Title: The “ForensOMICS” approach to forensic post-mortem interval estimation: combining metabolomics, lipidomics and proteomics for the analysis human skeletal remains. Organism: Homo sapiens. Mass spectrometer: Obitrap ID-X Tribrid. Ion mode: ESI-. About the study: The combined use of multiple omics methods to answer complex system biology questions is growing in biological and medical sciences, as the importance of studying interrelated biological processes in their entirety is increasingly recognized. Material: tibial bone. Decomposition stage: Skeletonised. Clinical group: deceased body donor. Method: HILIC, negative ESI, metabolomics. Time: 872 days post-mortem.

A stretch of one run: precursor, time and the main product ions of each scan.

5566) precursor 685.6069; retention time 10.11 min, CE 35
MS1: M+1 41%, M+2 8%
moz 128.9628 relInt 0.17 / moz 175.0347 relInt 0.18 / moz 210.0137 relInt 0.17 / moz 257.2523 relInt 0.18 / moz 319.3626 relInt 0.17 / moz 382.0517 relInt 0.18 / moz 506.3194 relInt 0.29 / moz 507.3186 relInt 1.00 / moz 584.9061 relInt 0.22 / moz 639.4135 relInt 0.48

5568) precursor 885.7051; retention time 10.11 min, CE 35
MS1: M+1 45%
moz 144.0447 relInt 0.25 / moz 146.0603 relInt 0.18 / moz 282.2787 relInt 0.79 / moz 439.3294 relInt 0.18 / moz 457.3421 relInt 1.00 / moz 502.0049 relInt 0.12 / moz 706.4943 relInt 0.12 / moz 707.4902 relInt 0.22 / moz 820.3474 relInt 0.13 / moz 885.7067 relInt 0.72

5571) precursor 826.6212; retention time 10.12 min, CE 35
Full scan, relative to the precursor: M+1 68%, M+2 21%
moz 100.9329 relInt 0.77 / moz 115.9199 relInt 0.44 / moz 116.0668 relInt 0.05 / moz 158.9745 relInt 1.00 / moz 160.0177 relInt 0.06 / moz 305.0158 relInt 0.08 / moz 423.4177 relInt 0.07 / moz 583.9971 relInt 0.07 / moz 780.5377 relInt 0.13 / moz 792.5905 relInt 0.08

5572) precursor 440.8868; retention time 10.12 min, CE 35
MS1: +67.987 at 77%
moz 81.0135 relInt 0.07 / moz 94.9288 relInt 0.06 / moz 124.1572 relInt 0.07 / moz 130.0950 relInt 0.07 / moz 146.9604 relInt 0.48 / moz 174.9552 relInt 0.99 / moz 304.9127 relInt 1.00 / moz 344.7317 relInt 0.07 / moz 368.6523 relInt 0.07

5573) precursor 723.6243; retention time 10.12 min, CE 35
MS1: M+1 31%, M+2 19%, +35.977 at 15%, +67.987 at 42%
moz 102.9959 relInt 0.15 / moz 108.1138 relInt 0.14 / moz 112.9858 relInt 0.37 / moz 147.9875 relInt 0.14 / moz 292.2362 relInt 0.14 / moz 406.3703 relInt 0.30 / moz 408.1161 relInt 0.15 / moz 424.3793 relInt 0.22 / moz 680.6230 relInt 1.00 / moz 690.6421 relInt 0.19

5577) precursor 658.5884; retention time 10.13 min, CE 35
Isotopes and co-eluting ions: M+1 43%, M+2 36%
moz 331.3840 relInt 0.02 / moz 373.2204 relInt 0.02 / moz 375.2378 relInt 0.20 / moz 462.2848 relInt 0.13 / moz 480.2954 relInt 1.00 / moz 594.3773 relInt 0.04 / moz 612.3920 relInt 0.60

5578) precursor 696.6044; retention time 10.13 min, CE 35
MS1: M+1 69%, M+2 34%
moz 121.0941 relInt 0.88 / moz 180.9169 relInt 0.82 / moz 253.0415 relInt 0.85 / moz 258.1517 relInt 0.81 / moz 308.0856 relInt 0.88 / moz 315.1666 relInt 0.84 / moz 373.4249 relInt 0.85 / moz 380.3101 relInt 1.00 / moz 407.2035 relInt 0.85

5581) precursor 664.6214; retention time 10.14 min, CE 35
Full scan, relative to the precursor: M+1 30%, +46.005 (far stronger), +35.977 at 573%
moz 136.0359 relInt 0.08 / moz 136.4097 relInt 0.07 / moz 136.5520 relInt 0.07 / moz 153.4733 relInt 0.08 / moz 173.4072 relInt 1.00 / moz 202.2737 relInt 0.08 / moz 235.3317 relInt 0.08 / moz 421.5816 relInt 0.09 / moz 664.6265 relInt 0.17

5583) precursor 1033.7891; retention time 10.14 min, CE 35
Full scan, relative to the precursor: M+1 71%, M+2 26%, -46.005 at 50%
moz 116.9413 relInt 0.57 / moz 135.0158 relInt 0.58 / moz 223.7936 relInt 0.86 / moz 302.2931 relInt 0.93 / moz 500.3758 relInt 0.82 / moz 663.8558 relInt 0.84 / moz 672.8423 relInt 0.83 / moz 765.4168 relInt 0.75 / moz 826.1529 relInt 0.94 / moz 864.0125 relInt 1.00

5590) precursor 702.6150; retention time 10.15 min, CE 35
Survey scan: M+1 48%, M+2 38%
moz 95.0393 relInt 0.02 / moz 207.0635 relInt 0.02 / moz 408.3838 relInt 0.02 / moz 410.3981 relInt 0.02 / moz 422.3986 relInt 0.02 / moz 425.5162 relInt 0.02 / moz 592.2364 relInt 0.02 / moz 664.6232 relInt 0.06 / moz 666.6362 relInt 0.13 / moz 702.6137 relInt 1.00

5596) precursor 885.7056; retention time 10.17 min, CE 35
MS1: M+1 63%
moz 163.9173 relInt 0.21 / moz 165.9377 relInt 0.21 / moz 217.2494 relInt 0.22 / moz 251.8299 relInt 0.20 / moz 284.7951 relInt 0.21 / moz 349.0212 relInt 0.27 / moz 407.1360 relInt 0.22 / moz 475.2179 relInt 0.22 / moz 827.6990 relInt 1.00 / moz 829.6196 relInt 0.24

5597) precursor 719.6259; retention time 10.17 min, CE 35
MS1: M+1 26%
moz 84.0090 relInt 0.21 / moz 338.3234 relInt 0.11 / moz 605.5995 relInt 0.12 / moz 618.7020 relInt 0.13 / moz 627.5236 relInt 0.52 / moz 634.6153 relInt 0.12 / moz 655.5552 relInt 0.21 / moz 673.3629 relInt 0.20 / moz 673.5652 relInt 1.00 / moz 683.6390 relInt 0.14

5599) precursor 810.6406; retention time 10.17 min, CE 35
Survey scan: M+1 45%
moz 112.9849 relInt 1.00 / moz 146.9607 relInt 0.11 / moz 174.9550 relInt 0.19 / moz 316.6980 relInt 0.11 / moz 536.3912 relInt 0.10 / moz 603.8855 relInt 0.11 / moz 607.3041 relInt 0.12 / moz 751.1725 relInt 0.12 / moz 764.6168 relInt 0.12 / moz 805.9567 relInt 0.11

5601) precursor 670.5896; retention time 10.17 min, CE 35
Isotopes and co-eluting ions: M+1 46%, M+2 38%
moz 116.0912 relInt 0.14 / moz 184.1262 relInt 0.13 / moz 193.8471 relInt 0.14 / moz 238.0841 relInt 0.16 / moz 268.8778 relInt 0.12 / moz 271.1832 relInt 0.13 / moz 298.7950 relInt 0.15 / moz 452.9693 relInt 0.15 / moz 670.5889 relInt 1.00

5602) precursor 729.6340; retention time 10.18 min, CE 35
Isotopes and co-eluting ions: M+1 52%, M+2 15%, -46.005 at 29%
moz 133.1357 relInt 0.13 / moz 216.9332 relInt 0.15 / moz 241.2314 relInt 0.13 / moz 254.2495 relInt 0.93 / moz 255.2528 relInt 0.39 / moz 344.7424 relInt 0.13 / moz 443.2032 relInt 0.12 / moz 451.7560 relInt 0.16 / moz 555.4631 relInt 0.14 / moz 683.6250 relInt 1.00

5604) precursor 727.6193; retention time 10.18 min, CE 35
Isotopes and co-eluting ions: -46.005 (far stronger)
moz 112.9859 relInt 0.54 / moz 172.0048 relInt 0.45 / moz 368.8256 relInt 0.45 / moz 436.3058 relInt 0.45 / moz 447.3297 relInt 1.00 / moz 709.6978 relInt 0.77

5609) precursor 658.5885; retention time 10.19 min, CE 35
moz 126.8887 relInt 0.02 / moz 375.2377 relInt 0.14 / moz 462.2847 relInt 0.09 / moz 480.2955 relInt 1.00 / moz 594.3865 relInt 0.03 / moz 597.8945 relInt 0.02 / moz 612.3922 relInt 0.53

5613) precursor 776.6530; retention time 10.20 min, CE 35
moz 110.0257 relInt 0.33 / moz 119.1272 relInt 0.33 / moz 139.0058 relInt 0.49 / moz 211.9475 relInt 0.43 / moz 252.8291 relInt 0.56 / moz 278.9192 relInt 0.51 / moz 356.9368 relInt 0.49 / moz 410.6750 relInt 0.45 / moz 740.6783 relInt 1.00

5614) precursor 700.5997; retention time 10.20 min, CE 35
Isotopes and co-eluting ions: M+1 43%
moz 126.0154 relInt 0.08 / moz 146.1181 relInt 0.08 / moz 153.9849 relInt 0.09 / moz 345.4232 relInt 0.07 / moz 484.1908 relInt 0.09 / moz 536.8473 relInt 0.09 / moz 543.8190 relInt 0.08 / moz 654.4412 relInt 0.09 / moz 664.6278 relInt 0.85 / moz 700.6052 relInt 1.00

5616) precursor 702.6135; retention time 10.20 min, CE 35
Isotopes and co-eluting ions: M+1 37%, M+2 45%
moz 102.8768 relInt 0.06 / moz 119.8959 relInt 0.06 / moz 274.0565 relInt 0.07 / moz 294.8864 relInt 0.08 / moz 336.2478 relInt 0.07 / moz 620.8608 relInt 0.07 / moz 627.7562 relInt 0.08 / moz 664.6260 relInt 0.19 / moz 666.6361 relInt 0.17 / moz 702.6171 relInt 1.00

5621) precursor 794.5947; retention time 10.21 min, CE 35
moz 100.9330 relInt 0.73 / moz 115.9200 relInt 0.51 / moz 158.9745 relInt 1.00 / moz 236.0149 relInt 0.11 / moz 367.8723 relInt 0.13 / moz 399.2513 relInt 0.12 / moz 483.9445 relInt 0.12 / moz 505.4468 relInt 0.14 / moz 659.2713 relInt 0.15 / moz 748.6079 relInt 0.17

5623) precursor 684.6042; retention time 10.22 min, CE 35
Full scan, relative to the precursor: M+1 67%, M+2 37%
moz 112.9848 relInt 0.09 / moz 123.0303 relInt 0.09 / moz 253.2150 relInt 0.08 / moz 335.4089 relInt 0.07 / moz 336.7376 relInt 0.09 / moz 480.9924 relInt 0.08 / moz 497.0984 relInt 0.07 / moz 505.3183 relInt 0.21 / moz 506.3208 relInt 1.00 / moz 638.4164 relInt 0.49

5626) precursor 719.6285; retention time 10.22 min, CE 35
moz 128.0348 relInt 0.12 / moz 180.9492 relInt 0.12 / moz 315.0907 relInt 0.13 / moz 359.6814 relInt 0.11 / moz 551.9859 relInt 0.12 / moz 559.8292 relInt 0.12 / moz 627.5226 relInt 1.00 / moz 651.1794 relInt 0.12 / moz 655.5546 relInt 0.20 / moz 673.5651 relInt 0.75

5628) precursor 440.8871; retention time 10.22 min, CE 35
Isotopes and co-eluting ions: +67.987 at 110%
moz 88.8859 relInt 0.06 / moz 142.9357 relInt 0.06 / moz 146.9604 relInt 0.25 / moz 174.9552 relInt 1.00 / moz 190.9335 relInt 0.05 / moz 304.9126 relInt 0.89 / moz 304.9306 relInt 0.11 / moz 314.6941 relInt 0.06 / moz 323.2469 relInt 0.06 / moz 332.9731 relInt 0.07

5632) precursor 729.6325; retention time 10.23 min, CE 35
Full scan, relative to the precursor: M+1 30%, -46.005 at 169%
moz 137.9243 relInt 0.14 / moz 194.0249 relInt 0.15 / moz 194.0367 relInt 0.14 / moz 254.2497 relInt 0.52 / moz 255.2531 relInt 0.26 / moz 270.9823 relInt 0.14 / moz 420.7506 relInt 0.17 / moz 643.5214 relInt 0.15 / moz 683.6272 relInt 1.00 / moz 726.2812 relInt 0.14

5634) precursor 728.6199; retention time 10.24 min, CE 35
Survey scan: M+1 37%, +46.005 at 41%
moz 107.8992 relInt 0.09 / moz 134.8703 relInt 0.11 / moz 254.2496 relInt 0.61 / moz 258.0037 relInt 0.12 / moz 375.2326 relInt 0.10 / moz 487.7566 relInt 0.12 / moz 551.3290 relInt 0.11 / moz 682.6284 relInt 1.00 / moz 709.0449 relInt 0.10

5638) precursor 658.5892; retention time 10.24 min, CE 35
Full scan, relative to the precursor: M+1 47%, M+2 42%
moz 84.8754 relInt 0.03 / moz 211.0637 relInt 0.04 / moz 358.0898 relInt 0.03 / moz 375.2372 relInt 0.13 / moz 462.2854 relInt 0.11 / moz 480.2952 relInt 1.00 / moz 487.1100 relInt 0.03 / moz 594.3824 relInt 0.05 / moz 612.3915 relInt 0.69 / moz 658.5854 relInt 0.04

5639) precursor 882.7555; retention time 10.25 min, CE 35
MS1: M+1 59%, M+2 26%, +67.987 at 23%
moz 144.8322 relInt 0.08 / moz 207.9618 relInt 0.12 / moz 251.2374 relInt 0.11 / moz 294.2787 relInt 0.84 / moz 444.9819 relInt 0.13 / moz 473.2270 relInt 0.11 / moz 496.1990 relInt 0.12 / moz 543.4807 relInt 0.18 / moz 836.6059 relInt 0.23 / moz 882.7545 relInt 1.00

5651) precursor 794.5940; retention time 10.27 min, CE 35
moz 100.9332 relInt 0.62 / moz 117.8843 relInt 0.52 / moz 158.9745 relInt 1.00 / moz 203.2251 relInt 0.69 / moz 220.1237 relInt 0.74 / moz 297.0583 relInt 0.75 / moz 340.2730 relInt 0.72 / moz 598.8793 relInt 0.87 / moz 642.7898 relInt 0.99 / moz 699.8127 relInt 0.96

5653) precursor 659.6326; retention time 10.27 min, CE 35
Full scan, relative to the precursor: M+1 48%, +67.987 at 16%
moz 199.1694 relInt 0.16 / moz 227.2007 relInt 0.53 / moz 255.2319 relInt 0.07 / moz 376.2393 relInt 0.02 / moz 378.7580 relInt 0.02 / moz 463.2882 relInt 0.04 / moz 480.2957 relInt 0.08 / moz 481.2981 relInt 0.25 / moz 613.3938 relInt 0.26 / moz 659.6329 relInt 1.00

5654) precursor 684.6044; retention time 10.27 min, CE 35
moz 85.9579 relInt 0.08 / moz 112.9850 relInt 0.10 / moz 128.8590 relInt 0.09 / moz 135.8463 relInt 0.11 / moz 334.9651 relInt 0.09 / moz 338.3416 relInt 0.10 / moz 505.3187 relInt 0.31 / moz 506.3206 relInt 1.00 / moz 638.4167 relInt 0.79 / moz 638.6328 relInt 0.12

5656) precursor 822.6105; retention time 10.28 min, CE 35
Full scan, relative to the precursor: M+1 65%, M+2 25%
moz 119.8929 relInt 0.66 / moz 160.2073 relInt 0.76 / moz 181.9511 relInt 0.72 / moz 194.1839 relInt 0.68 / moz 239.1118 relInt 0.80 / moz 392.1705 relInt 1.00 / moz 482.7256 relInt 0.92 / moz 524.0306 relInt 0.88 / moz 526.1083 relInt 0.90 / moz 601.0142 relInt 0.95

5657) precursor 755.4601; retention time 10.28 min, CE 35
moz 184.0417 relInt 0.08 / moz 280.2632 relInt 0.11 / moz 383.3862 relInt 0.08 / moz 482.1679 relInt 0.08 / moz 514.5136 relInt 0.08 / moz 529.6472 relInt 0.09 / moz 577.3576 relInt 0.86 / moz 619.4050 relInt 0.45 / moz 709.4547 relInt 1.00 / moz 709.6202 relInt 0.33

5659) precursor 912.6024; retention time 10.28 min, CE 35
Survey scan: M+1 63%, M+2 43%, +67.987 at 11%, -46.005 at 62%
moz 181.8570 relInt 0.04 / moz 262.1068 relInt 0.03 / moz 318.0129 relInt 0.03 / moz 363.2054 relInt 0.04 / moz 460.0638 relInt 0.04 / moz 486.5684 relInt 0.04 / moz 745.5129 relInt 0.07 / moz 759.5274 relInt 0.04 / moz 776.5479 relInt 0.20 / moz 866.5970 relInt 1.00

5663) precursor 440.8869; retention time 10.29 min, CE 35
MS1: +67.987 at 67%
moz 146.9605 relInt 0.37 / moz 174.9552 relInt 1.00 / moz 304.9125 relInt 0.74 / moz 420.3598 relInt 0.06 / moz 437.4825 relInt 0.06

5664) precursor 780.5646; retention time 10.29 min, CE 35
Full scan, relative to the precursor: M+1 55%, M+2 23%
moz 190.8793 relInt 0.72 / moz 230.8300 relInt 0.78 / moz 257.9628 relInt 0.92 / moz 307.6994 relInt 0.90 / moz 319.1523 relInt 0.83 / moz 456.5272 relInt 0.86 / moz 487.1031 relInt 0.97 / moz 515.1675 relInt 1.00 / moz 540.9215 relInt 0.87 / moz 749.3350 relInt 0.94

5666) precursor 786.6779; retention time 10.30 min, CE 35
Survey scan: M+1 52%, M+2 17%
moz 94.9017 relInt 0.07 / moz 129.1028 relInt 0.08 / moz 131.9695 relInt 0.08 / moz 132.9923 relInt 0.09 / moz 162.2121 relInt 0.09 / moz 174.9553 relInt 0.14 / moz 285.9916 relInt 0.14 / moz 483.3579 relInt 0.11 / moz 740.6749 relInt 1.00 / moz 774.8600 relInt 0.12

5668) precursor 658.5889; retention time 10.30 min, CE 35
moz 163.0860 relInt 0.03 / moz 298.1561 relInt 0.02 / moz 375.2372 relInt 0.18 / moz 448.7875 relInt 0.02 / moz 455.9448 relInt 0.02 / moz 462.2850 relInt 0.14 / moz 480.2956 relInt 1.00 / moz 480.3353 relInt 0.05 / moz 612.3923 relInt 0.60 / moz 658.5909 relInt 0.04

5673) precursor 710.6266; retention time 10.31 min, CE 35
moz 96.3811 relInt 0.07 / moz 110.2810 relInt 0.08 / moz 130.1222 relInt 0.08 / moz 146.2765 relInt 0.07 / moz 173.2947 relInt 0.07 / moz 173.4073 relInt 1.00 / moz 175.3224 relInt 0.07 / moz 208.5886 relInt 0.08 / moz 408.3842 relInt 0.11 / moz 664.6281 relInt 0.56

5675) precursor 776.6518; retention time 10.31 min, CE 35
moz 174.9551 relInt 0.54 / moz 192.9142 relInt 0.65 / moz 258.3116 relInt 0.58 / moz 274.7035 relInt 0.59 / moz 294.9476 relInt 0.53 / moz 295.2931 relInt 0.53 / moz 300.2505 relInt 0.52 / moz 314.2259 relInt 0.53 / moz 730.6642 relInt 1.00 / moz 740.6703 relInt 0.86

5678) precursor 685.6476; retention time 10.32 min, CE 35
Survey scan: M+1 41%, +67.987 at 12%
moz 199.1692 relInt 0.07 / moz 227.2002 relInt 0.10 / moz 253.2157 relInt 0.51 / moz 264.1996 relInt 0.05 / moz 505.3185 relInt 0.07 / moz 506.3196 relInt 0.06 / moz 507.3184 relInt 0.21 / moz 639.4142 relInt 0.17 / moz 648.5989 relInt 0.05 / moz 685.6476 relInt 1.00

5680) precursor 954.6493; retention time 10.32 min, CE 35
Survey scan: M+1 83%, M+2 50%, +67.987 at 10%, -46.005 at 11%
moz 203.8316 relInt 0.05 / moz 229.2693 relInt 0.05 / moz 295.0023 relInt 0.05 / moz 375.3115 relInt 0.05 / moz 511.3648 relInt 0.05 / moz 616.3766 relInt 0.06 / moz 776.5491 relInt 0.07 / moz 777.5433 relInt 0.40 / moz 819.5822 relInt 0.24 / moz 909.6465 relInt 1.00

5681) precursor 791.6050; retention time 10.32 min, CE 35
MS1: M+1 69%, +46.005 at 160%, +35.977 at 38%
moz 294.2636 relInt 0.08 / moz 608.3602 relInt 0.07 / moz 627.5197 relInt 0.22 / moz 632.8981 relInt 0.08 / moz 655.5504 relInt 1.00 / moz 673.5291 relInt 0.08 / moz 684.2531 relInt 0.08 / moz 699.5623 relInt 0.10 / moz 745.4029 relInt 0.11 / moz 745.6002 relInt 0.65

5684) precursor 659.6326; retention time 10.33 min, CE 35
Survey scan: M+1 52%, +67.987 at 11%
moz 199.1694 relInt 0.15 / moz 227.2006 relInt 0.50 / moz 253.2162 relInt 0.05 / moz 255.2316 relInt 0.09 / moz 375.2376 relInt 0.03 / moz 463.2883 relInt 0.02 / moz 480.2955 relInt 0.08 / moz 481.2978 relInt 0.21 / moz 613.3945 relInt 0.16 / moz 659.6324 relInt 1.00

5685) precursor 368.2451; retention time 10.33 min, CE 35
moz 115.9128 relInt 0.25 / moz 129.0245 relInt 0.24 / moz 137.0570 relInt 0.25 / moz 159.9312 relInt 0.32 / moz 174.1900 relInt 0.25 / moz 199.0443 relInt 0.37 / moz 224.0759 relInt 0.91 / moz 287.8387 relInt 0.27 / moz 296.0977 relInt 0.74 / moz 324.0918 relInt 1.00

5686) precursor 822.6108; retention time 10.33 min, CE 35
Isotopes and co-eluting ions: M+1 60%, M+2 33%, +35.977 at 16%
moz 126.9551 relInt 0.66 / moz 171.1967 relInt 0.78 / moz 173.1954 relInt 0.81 / moz 176.2105 relInt 0.75 / moz 191.0383 relInt 0.84 / moz 348.2857 relInt 1.00 / moz 364.9478 relInt 0.96 / moz 411.6693 relInt 0.92 / moz 468.2073 relInt 0.95 / moz 474.1911 relInt 0.91

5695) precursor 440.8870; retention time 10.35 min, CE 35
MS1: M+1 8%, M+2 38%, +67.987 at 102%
moz 89.9822 relInt 0.06 / moz 146.9604 relInt 0.25 / moz 150.1747 relInt 0.06 / moz 174.9551 relInt 1.00 / moz 200.1387 relInt 0.06 / moz 237.2310 relInt 0.06 / moz 248.7766 relInt 0.05 / moz 266.9211 relInt 0.05 / moz 304.9124 relInt 0.87 / moz 429.2766 relInt 0.06

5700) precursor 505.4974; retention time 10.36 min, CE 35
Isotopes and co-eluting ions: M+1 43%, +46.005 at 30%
moz 117.8579 relInt 0.04 / moz 142.0819 relInt 0.04 / moz 164.9265 relInt 0.08 / moz 174.9551 relInt 0.06 / moz 232.9136 relInt 0.04 / moz 240.0275 relInt 0.04 / moz 284.0336 relInt 0.04 / moz 433.9814 relInt 0.04 / moz 505.4975 relInt 1.00

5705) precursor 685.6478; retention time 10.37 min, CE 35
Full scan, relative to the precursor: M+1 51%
moz 148.9905 relInt 0.03 / moz 199.1692 relInt 0.06 / moz 225.1844 relInt 0.04 / moz 227.2000 relInt 0.10 / moz 253.2158 relInt 0.40 / moz 449.5417 relInt 0.03 / moz 507.3184 relInt 0.10 / moz 520.3961 relInt 0.03 / moz 639.4166 relInt 0.12 / moz 685.6476 relInt 1.00

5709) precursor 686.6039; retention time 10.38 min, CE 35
moz 225.1845 relInt 0.20 / moz 228.2035 relInt 0.19 / moz 253.2157 relInt 1.00 / moz 254.2188 relInt 0.38 / moz 376.7480 relInt 0.16 / moz 436.8314 relInt 0.16 / moz 480.2948 relInt 0.19 / moz 508.3249 relInt 0.73 / moz 583.1486 relInt 0.19 / moz 640.4218 relInt 0.63

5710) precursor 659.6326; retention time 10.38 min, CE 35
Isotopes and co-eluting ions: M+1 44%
moz 199.1696 relInt 0.09 / moz 225.1848 relInt 0.02 / moz 227.2005 relInt 0.43 / moz 253.2161 relInt 0.11 / moz 255.2316 relInt 0.08 / moz 376.2393 relInt 0.02 / moz 480.2955 relInt 0.05 / moz 481.2978 relInt 0.16 / moz 613.3938 relInt 0.13 / moz 659.6320 relInt 1.00

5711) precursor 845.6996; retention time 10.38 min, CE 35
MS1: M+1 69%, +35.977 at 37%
moz 177.9707 relInt 0.04 / moz 282.0883 relInt 0.39 / moz 283.0950 relInt 0.06 / moz 296.1040 relInt 0.09 / moz 347.2994 relInt 0.04 / moz 548.3850 relInt 1.00 / moz 577.4240 relInt 0.74 / moz 760.5284 relInt 0.04 / moz 807.7231 relInt 0.10 / moz 845.6992 relInt 0.13

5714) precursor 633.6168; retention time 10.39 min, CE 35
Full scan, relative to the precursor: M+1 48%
moz 98.9928 relInt 0.09 / moz 199.1693 relInt 0.29 / moz 200.1729 relInt 0.12 / moz 227.2005 relInt 1.00 / moz 228.2037 relInt 0.57 / moz 255.2316 relInt 0.33 / moz 256.2349 relInt 0.12 / moz 371.4385 relInt 0.09 / moz 403.1174 relInt 0.09 / moz 600.9313 relInt 0.09

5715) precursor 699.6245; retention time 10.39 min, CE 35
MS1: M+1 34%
moz 166.9882 relInt 0.35 / moz 221.8127 relInt 0.35 / moz 227.2019 relInt 0.38 / moz 290.1019 relInt 0.36 / moz 341.1715 relInt 0.35 / moz 368.6990 relInt 0.37 / moz 518.8066 relInt 0.38 / moz 634.6270 relInt 0.43 / moz 647.3489 relInt 0.41 / moz 666.6439 relInt 1.00

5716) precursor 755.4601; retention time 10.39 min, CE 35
moz 163.0754 relInt 0.10 / moz 197.2478 relInt 0.08 / moz 202.8558 relInt 0.07 / moz 328.2023 relInt 0.08 / moz 429.3699 relInt 0.12 / moz 524.5323 relInt 0.08 / moz 577.3578 relInt 1.00 / moz 619.4030 relInt 0.30 / moz 709.4544 relInt 0.87 / moz 709.5998 relInt 0.12

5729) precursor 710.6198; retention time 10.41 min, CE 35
moz 170.0843 relInt 0.79 / moz 221.2361 relInt 0.74 / moz 266.1873 relInt 0.81 / moz 304.7421 relInt 0.82 / moz 411.3533 relInt 0.82 / moz 411.3850 relInt 0.75 / moz 430.3791 relInt 1.00 / moz 468.1164 relInt 0.74 / moz 615.9865 relInt 0.94 / moz 664.6247 relInt 0.92

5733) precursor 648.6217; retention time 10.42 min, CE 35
moz 130.9906 relInt 0.43 / moz 152.1339 relInt 0.39 / moz 288.1226 relInt 0.35 / moz 392.3883 relInt 0.76 / moz 429.0139 relInt 0.41 / moz 582.2170 relInt 0.41 / moz 612.3924 relInt 0.77 / moz 614.4438 relInt 0.43 / moz 627.1536 relInt 0.39 / moz 648.6300 relInt 1.00

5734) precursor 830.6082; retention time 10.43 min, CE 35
moz 110.9751 relInt 0.52 / moz 112.9851 relInt 1.00 / moz 305.7186 relInt 0.45 / moz 350.7022 relInt 0.43 / moz 409.3629 relInt 0.48 / moz 618.4529 relInt 0.47 / moz 674.8635 relInt 0.44 / moz 737.8504 relInt 0.42 / moz 758.2355 relInt 0.44 / moz 776.5422 relInt 0.51

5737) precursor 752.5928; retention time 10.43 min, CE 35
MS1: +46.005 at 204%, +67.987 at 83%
moz 94.0140 relInt 0.23 / moz 95.1319 relInt 0.23 / moz 98.8648 relInt 0.25 / moz 102.9561 relInt 1.00 / moz 108.9190 relInt 0.28 / moz 119.0315 relInt 0.30 / moz 140.8834 relInt 0.31 / moz 150.8474 relInt 0.33 / moz 706.4994 relInt 0.86 / moz 706.6695 relInt 0.65

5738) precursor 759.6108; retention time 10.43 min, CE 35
moz 112.9851 relInt 0.22 / moz 198.9266 relInt 0.10 / moz 280.8069 relInt 0.12 / moz 343.3097 relInt 0.12 / moz 447.3272 relInt 0.26 / moz 627.5178 relInt 0.23 / moz 713.6202 relInt 0.63 / moz 713.6754 relInt 1.00 / moz 740.6265 relInt 0.15 / moz 759.6219 relInt 0.15

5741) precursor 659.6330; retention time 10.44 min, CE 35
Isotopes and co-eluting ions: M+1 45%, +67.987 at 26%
moz 199.1691 relInt 0.04 / moz 225.1848 relInt 0.10 / moz 227.2004 relInt 0.27 / moz 253.2159 relInt 0.18 / moz 255.2316 relInt 0.07 / moz 376.2385 relInt 0.05 / moz 480.2952 relInt 0.10 / moz 481.2978 relInt 0.29 / moz 613.3937 relInt 0.27 / moz 659.6326 relInt 1.00

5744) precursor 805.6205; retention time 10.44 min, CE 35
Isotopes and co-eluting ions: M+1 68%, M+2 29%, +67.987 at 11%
moz 100.9329 relInt 0.62 / moz 115.9200 relInt 0.40 / moz 158.9746 relInt 1.00 / moz 262.0601 relInt 0.05 / moz 390.7850 relInt 0.05 / moz 539.2904 relInt 0.05 / moz 628.5212 relInt 0.32 / moz 629.5214 relInt 0.33 / moz 630.5223 relInt 0.66 / moz 762.6180 relInt 0.70

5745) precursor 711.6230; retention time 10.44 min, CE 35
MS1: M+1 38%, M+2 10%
moz 149.8513 relInt 0.03 / moz 297.8605 relInt 0.03 / moz 300.2902 relInt 0.04 / moz 304.9132 relInt 0.03 / moz 337.3465 relInt 0.06 / moz 383.3534 relInt 0.03 / moz 383.8763 relInt 0.03 / moz 408.3846 relInt 0.04 / moz 514.0777 relInt 0.03 / moz 666.6435 relInt 1.00

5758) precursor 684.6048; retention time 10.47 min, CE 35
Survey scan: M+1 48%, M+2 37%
moz 134.0239 relInt 0.31 / moz 156.9711 relInt 0.26 / moz 253.2155 relInt 0.35 / moz 254.2190 relInt 0.32 / moz 419.7555 relInt 0.30 / moz 465.6573 relInt 0.28 / moz 508.3243 relInt 1.00 / moz 640.4230 relInt 0.65 / moz 647.6896 relInt 0.28

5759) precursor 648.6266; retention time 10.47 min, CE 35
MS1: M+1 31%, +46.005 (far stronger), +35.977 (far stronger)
moz 111.9148 relInt 0.12 / moz 204.0900 relInt 0.15 / moz 227.2006 relInt 0.11 / moz 269.9863 relInt 0.11 / moz 306.9418 relInt 0.12 / moz 349.1118 relInt 0.13 / moz 392.3878 relInt 0.31 / moz 648.6320 relInt 1.00

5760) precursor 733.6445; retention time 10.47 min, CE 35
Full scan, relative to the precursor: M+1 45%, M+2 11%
moz 84.0085 relInt 0.21 / moz 166.2171 relInt 0.12 / moz 317.0887 relInt 0.12 / moz 391.9678 relInt 0.12 / moz 420.8105 relInt 0.12 / moz 627.5186 relInt 0.96 / moz 648.6288 relInt 0.35 / moz 681.2137 relInt 0.13 / moz 687.4356 relInt 0.21 / moz 687.5759 relInt 1.00

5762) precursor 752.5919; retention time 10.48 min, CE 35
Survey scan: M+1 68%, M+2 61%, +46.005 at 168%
moz 102.9564 relInt 1.00 / moz 114.8388 relInt 0.28 / moz 117.1079 relInt 0.31 / moz 208.8511 relInt 0.45 / moz 233.0300 relInt 0.44 / moz 430.4359 relInt 0.52 / moz 587.8651 relInt 0.49 / moz 606.3770 relInt 0.46 / moz 706.5009 relInt 0.65 / moz 706.6717 relInt 0.65

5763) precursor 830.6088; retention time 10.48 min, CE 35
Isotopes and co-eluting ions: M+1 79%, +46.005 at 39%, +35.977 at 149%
moz 97.8948 relInt 0.18 / moz 110.9748 relInt 0.25 / moz 112.9850 relInt 1.00 / moz 141.1881 relInt 0.21 / moz 143.0377 relInt 0.26 / moz 145.0894 relInt 0.29 / moz 378.8487 relInt 0.37 / moz 620.5782 relInt 0.34 / moz 716.9741 relInt 0.39 / moz 746.1870 relInt 0.34

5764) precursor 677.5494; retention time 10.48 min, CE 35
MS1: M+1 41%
moz 102.9566 relInt 0.03 / moz 208.0353 relInt 0.03 / moz 209.9767 relInt 0.03 / moz 217.7633 relInt 0.03 / moz 254.8964 relInt 0.03 / moz 267.2672 relInt 0.03 / moz 365.2469 relInt 0.05 / moz 389.2475 relInt 0.04 / moz 609.4397 relInt 0.12 / moz 677.5492 relInt 1.00

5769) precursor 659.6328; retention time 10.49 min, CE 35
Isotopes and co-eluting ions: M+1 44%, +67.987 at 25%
moz 225.1850 relInt 0.24 / moz 227.2005 relInt 0.15 / moz 253.2162 relInt 0.17 / moz 329.8906 relInt 0.04 / moz 376.2394 relInt 0.06 / moz 463.2869 relInt 0.07 / moz 480.2970 relInt 0.13 / moz 481.2979 relInt 0.68 / moz 613.3949 relInt 0.49 / moz 659.6328 relInt 1.00

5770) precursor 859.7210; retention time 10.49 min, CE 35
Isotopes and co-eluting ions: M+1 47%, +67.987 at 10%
moz 139.0063 relInt 0.14 / moz 164.1503 relInt 0.08 / moz 168.9362 relInt 0.09 / moz 171.2074 relInt 0.09 / moz 226.7832 relInt 0.09 / moz 248.1652 relInt 0.10 / moz 280.9108 relInt 0.11 / moz 299.9042 relInt 0.10 / moz 537.6553 relInt 0.11 / moz 813.7136 relInt 1.00

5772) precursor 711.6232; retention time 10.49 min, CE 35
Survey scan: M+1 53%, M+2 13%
moz 154.9076 relInt 0.66 / moz 209.9060 relInt 0.81 / moz 253.2168 relInt 1.00 / moz 269.2134 relInt 0.69

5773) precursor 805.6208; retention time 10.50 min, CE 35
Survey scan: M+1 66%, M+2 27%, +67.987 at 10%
moz 100.9329 relInt 0.42 / moz 115.9200 relInt 0.23 / moz 158.9746 relInt 0.55 / moz 305.1503 relInt 0.06 / moz 386.2156 relInt 0.06 / moz 628.5217 relInt 0.40 / moz 629.5203 relInt 0.38 / moz 630.5223 relInt 1.00 / moz 762.6182 relInt 0.71 / moz 777.8802 relInt 0.06

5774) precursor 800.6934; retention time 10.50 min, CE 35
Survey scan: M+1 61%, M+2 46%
moz 94.1027 relInt 0.05 / moz 148.0876 relInt 0.08 / moz 152.0323 relInt 0.07 / moz 349.4178 relInt 0.09 / moz 402.3174 relInt 0.13 / moz 420.1615 relInt 0.10 / moz 622.4157 relInt 0.10 / moz 624.8508 relInt 0.09 / moz 754.6893 relInt 1.00

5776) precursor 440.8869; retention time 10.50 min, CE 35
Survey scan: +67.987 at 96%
moz 146.9603 relInt 0.30 / moz 174.9552 relInt 1.00 / moz 199.7975 relInt 0.06 / moz 228.0467 relInt 0.05 / moz 277.2313 relInt 0.06 / moz 304.9126 relInt 0.88 / moz 357.2344 relInt 0.06 / moz 409.1346 relInt 0.07 / moz 438.6697 relInt 0.07

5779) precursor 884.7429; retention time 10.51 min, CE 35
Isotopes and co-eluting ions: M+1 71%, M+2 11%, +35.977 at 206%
moz 138.0664 relInt 0.33 / moz 180.0767 relInt 0.08 / moz 241.2156 relInt 0.06 / moz 388.2950 relInt 0.68 / moz 430.3052 relInt 1.00 / moz 642.5190 relInt 0.54 / moz 688.4833 relInt 0.09 / moz 706.4976 relInt 0.20 / moz 820.5826 relInt 0.14 / moz 884.7422 relInt 0.19

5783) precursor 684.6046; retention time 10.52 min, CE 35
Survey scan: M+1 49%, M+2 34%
moz 91.0269 relInt 0.18 / moz 182.9297 relInt 0.21 / moz 253.2158 relInt 0.44 / moz 272.0823 relInt 0.18 / moz 312.0451 relInt 0.19 / moz 456.2745 relInt 0.20 / moz 507.3156 relInt 0.21 / moz 508.3251 relInt 1.00 / moz 628.5231 relInt 0.21 / moz 640.4187 relInt 0.63

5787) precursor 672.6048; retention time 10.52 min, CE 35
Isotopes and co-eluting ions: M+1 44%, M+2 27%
moz 169.0417 relInt 0.77 / moz 182.9585 relInt 0.94 / moz 282.8924 relInt 0.86 / moz 383.4696 relInt 1.00 / moz 398.9561 relInt 0.93 / moz 546.8483 relInt 0.85 / moz 616.2202 relInt 0.90

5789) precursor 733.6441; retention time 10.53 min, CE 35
moz 124.9394 relInt 0.08 / moz 188.1523 relInt 0.08 / moz 204.1528 relInt 0.08 / moz 268.8718 relInt 0.08 / moz 426.2259 relInt 0.10 / moz 507.4240 relInt 0.11 / moz 593.9588 relInt 0.08 / moz 627.5187 relInt 1.00 / moz 687.4315 relInt 0.10 / moz 687.5762 relInt 0.67

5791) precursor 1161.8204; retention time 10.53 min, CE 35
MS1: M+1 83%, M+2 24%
moz 214.0837 relInt 0.37 / moz 241.2157 relInt 1.00 / moz 255.2312 relInt 0.42 / moz 261.7249 relInt 0.36 / moz 264.8191 relInt 0.34 / moz 269.2474 relInt 0.87 / moz 414.9436 relInt 0.35 / moz 444.7189 relInt 0.40 / moz 535.0816 relInt 0.39 / moz 654.2812 relInt 0.39

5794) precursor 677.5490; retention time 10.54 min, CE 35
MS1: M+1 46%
moz 264.1018 relInt 0.01 / moz 267.2682 relInt 0.01 / moz 365.2466 relInt 0.04 / moz 389.2467 relInt 0.03 / moz 524.1710 relInt 0.01 / moz 628.5056 relInt 0.01 / moz 677.5490 relInt 1.00

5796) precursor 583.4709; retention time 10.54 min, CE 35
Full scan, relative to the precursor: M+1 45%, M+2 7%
moz 174.9551 relInt 0.09 / moz 174.9626 relInt 0.02 / moz 242.9420 relInt 0.05 / moz 310.9294 relInt 0.03 / moz 315.0607 relInt 0.02 / moz 321.3545 relInt 0.02 / moz 405.1098 relInt 0.02 / moz 537.2079 relInt 0.02 / moz 564.3755 relInt 0.02 / moz 583.4710 relInt 1.00

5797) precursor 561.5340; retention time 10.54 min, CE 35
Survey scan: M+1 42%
moz 88.9141 relInt 0.51 / moz 112.9850 relInt 1.00 / moz 179.1375 relInt 0.42 / moz 328.0012 relInt 0.53 / moz 349.9732 relInt 0.46 / moz 411.9626 relInt 0.52 / moz 424.2089 relInt 0.44 / moz 487.0123 relInt 0.43 / moz 515.4910 relInt 0.63 / moz 515.5304 relInt 0.83

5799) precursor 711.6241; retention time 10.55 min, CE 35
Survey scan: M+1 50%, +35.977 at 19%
moz 112.9855 relInt 0.78 / moz 180.2060 relInt 0.81 / moz 199.1843 relInt 0.76 / moz 219.2000 relInt 0.85 / moz 263.7852 relInt 0.76 / moz 533.3522 relInt 0.89 / moz 608.5964 relInt 1.00

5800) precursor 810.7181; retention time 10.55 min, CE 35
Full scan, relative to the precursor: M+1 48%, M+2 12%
moz 138.0153 relInt 0.09 / moz 155.8904 relInt 0.08 / moz 174.9861 relInt 0.09 / moz 193.9122 relInt 0.08 / moz 227.2003 relInt 1.00 / moz 241.2160 relInt 0.77 / moz 349.9099 relInt 0.09 / moz 380.8122 relInt 0.10 / moz 449.2447 relInt 0.11 / moz 764.6219 relInt 0.10

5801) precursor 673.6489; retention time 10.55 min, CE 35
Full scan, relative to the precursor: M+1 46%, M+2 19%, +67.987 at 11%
moz 112.9849 relInt 0.07 / moz 213.1849 relInt 0.13 / moz 227.2006 relInt 0.20 / moz 241.2165 relInt 0.17 / moz 253.2163 relInt 0.12 / moz 255.2319 relInt 0.13 / moz 475.0908 relInt 0.06 / moz 536.5939 relInt 0.07 / moz 589.4297 relInt 0.07 / moz 673.6482 relInt 1.00

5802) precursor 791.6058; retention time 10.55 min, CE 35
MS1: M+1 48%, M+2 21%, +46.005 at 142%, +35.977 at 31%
moz 120.0679 relInt 0.07 / moz 322.3660 relInt 0.07 / moz 366.3224 relInt 0.08 / moz 423.9223 relInt 0.07 / moz 428.1490 relInt 0.08 / moz 616.4659 relInt 0.07 / moz 627.5185 relInt 0.37 / moz 655.5498 relInt 1.00 / moz 745.5995 relInt 0.72 / moz 755.6929 relInt 0.11

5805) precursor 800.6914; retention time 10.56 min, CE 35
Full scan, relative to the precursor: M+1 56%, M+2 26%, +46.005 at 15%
moz 97.9474 relInt 0.14 / moz 122.0204 relInt 0.20 / moz 130.0503 relInt 0.19 / moz 295.8335 relInt 0.27 / moz 415.9022 relInt 0.29 / moz 488.3028 relInt 0.25 / moz 493.8072 relInt 0.28 / moz 576.0125 relInt 0.28 / moz 599.5156 relInt 0.28 / moz 754.6877 relInt 1.00

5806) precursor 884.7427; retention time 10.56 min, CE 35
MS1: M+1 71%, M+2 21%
moz 138.0665 relInt 0.25 / moz 388.2950 relInt 0.51 / moz 430.3056 relInt 1.00 / moz 564.9308 relInt 0.08 / moz 642.5195 relInt 0.47 / moz 705.4993 relInt 0.11 / moz 706.4982 relInt 0.47 / moz 778.5421 relInt 0.13 / moz 820.5789 relInt 0.14 / moz 884.7419 relInt 0.12

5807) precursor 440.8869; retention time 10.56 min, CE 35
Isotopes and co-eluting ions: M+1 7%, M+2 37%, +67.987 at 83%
moz 128.0849 relInt 0.06 / moz 146.9604 relInt 0.29 / moz 174.9552 relInt 1.00 / moz 196.2339 relInt 0.05 / moz 304.9126 relInt 0.76 / moz 319.3792 relInt 0.06 / moz 337.7908 relInt 0.06 / moz 416.7738 relInt 0.06

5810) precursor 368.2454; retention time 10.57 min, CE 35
moz 121.8965 relInt 0.25 / moz 199.0443 relInt 0.27 / moz 205.2325 relInt 0.22 / moz 224.0766 relInt 0.45 / moz 296.0970 relInt 0.66 / moz 324.0924 relInt 1.00 / moz 348.8338 relInt 0.23

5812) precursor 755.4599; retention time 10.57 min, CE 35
moz 171.0649 relInt 0.10 / moz 178.8581 relInt 0.11 / moz 323.3385 relInt 0.12 / moz 331.1394 relInt 0.10 / moz 571.4305 relInt 0.11 / moz 577.3583 relInt 0.92 / moz 619.4044 relInt 0.23 / moz 695.8495 relInt 0.11 / moz 709.4554 relInt 1.00 / moz 709.6046 relInt 0.19

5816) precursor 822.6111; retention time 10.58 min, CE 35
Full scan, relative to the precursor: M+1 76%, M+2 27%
moz 126.0761 relInt 0.06 / moz 150.0390 relInt 0.08 / moz 151.9667 relInt 0.06 / moz 241.2157 relInt 0.17 / moz 260.1616 relInt 0.08 / moz 381.3351 relInt 0.21 / moz 621.6030 relInt 0.10 / moz 627.7863 relInt 0.10 / moz 675.5773 relInt 0.10 / moz 776.7108 relInt 1.00

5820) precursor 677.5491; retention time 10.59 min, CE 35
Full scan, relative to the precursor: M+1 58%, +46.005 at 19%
moz 120.8719 relInt 0.03 / moz 190.8016 relInt 0.03 / moz 244.7344 relInt 0.04 / moz 278.0510 relInt 0.03 / moz 310.3480 relInt 0.03 / moz 333.2434 relInt 0.03 / moz 365.2458 relInt 0.06 / moz 406.9073 relInt 0.03 / moz 584.8180 relInt 0.04 / moz 677.5494 relInt 1.00

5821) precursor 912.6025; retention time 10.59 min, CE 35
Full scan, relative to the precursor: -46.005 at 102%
moz 108.9841 relInt 0.02 / moz 113.8998 relInt 0.02 / moz 113.9040 relInt 0.02 / moz 172.8277 relInt 0.03 / moz 193.8765 relInt 0.03 / moz 213.1882 relInt 0.03 / moz 689.5030 relInt 0.05 / moz 745.5040 relInt 0.05 / moz 776.5476 relInt 0.25 / moz 866.5961 relInt 1.00

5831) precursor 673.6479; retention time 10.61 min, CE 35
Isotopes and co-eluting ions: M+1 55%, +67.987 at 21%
moz 168.9095 relInt 0.05 / moz 199.1691 relInt 0.09 / moz 213.1854 relInt 0.12 / moz 227.2005 relInt 0.14 / moz 241.2162 relInt 0.16 / moz 253.2161 relInt 0.06 / moz 255.2319 relInt 0.09 / moz 424.0164 relInt 0.06 / moz 627.5528 relInt 0.12 / moz 673.6486 relInt 1.00

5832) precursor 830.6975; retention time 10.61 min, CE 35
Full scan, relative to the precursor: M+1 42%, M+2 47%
moz 118.0505 relInt 0.05 / moz 232.0414 relInt 0.04 / moz 377.3385 relInt 0.05 / moz 406.7397 relInt 0.04 / moz 472.3979 relInt 0.07 / moz 484.3978 relInt 0.15 / moz 689.8058 relInt 0.06 / moz 794.5547 relInt 0.05 / moz 794.7217 relInt 1.00 / moz 830.6976 relInt 0.18

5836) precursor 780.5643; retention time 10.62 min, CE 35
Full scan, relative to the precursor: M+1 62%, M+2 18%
moz 99.0350 relInt 0.53 / moz 105.9154 relInt 0.51 / moz 118.9652 relInt 0.53 / moz 119.9240 relInt 0.57 / moz 197.1000 relInt 0.70 / moz 208.0717 relInt 0.71 / moz 237.8087 relInt 0.71 / moz 506.6099 relInt 1.00 / moz 611.2149 relInt 0.80 / moz 689.8477 relInt 0.78

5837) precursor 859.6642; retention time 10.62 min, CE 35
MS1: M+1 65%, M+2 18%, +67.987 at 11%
moz 95.8836 relInt 0.47 / moz 108.8577 relInt 0.59 / moz 132.1145 relInt 0.57 / moz 143.8436 relInt 0.64 / moz 153.1326 relInt 0.72 / moz 178.0064 relInt 0.68 / moz 188.8734 relInt 0.70 / moz 704.6697 relInt 1.00

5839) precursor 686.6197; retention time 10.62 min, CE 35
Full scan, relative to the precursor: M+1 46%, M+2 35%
moz 225.1569 relInt 0.50 / moz 293.8597 relInt 0.49 / moz 304.8471 relInt 0.48 / moz 509.3267 relInt 0.72 / moz 641.4233 relInt 1.00 / moz 648.1742 relInt 0.58
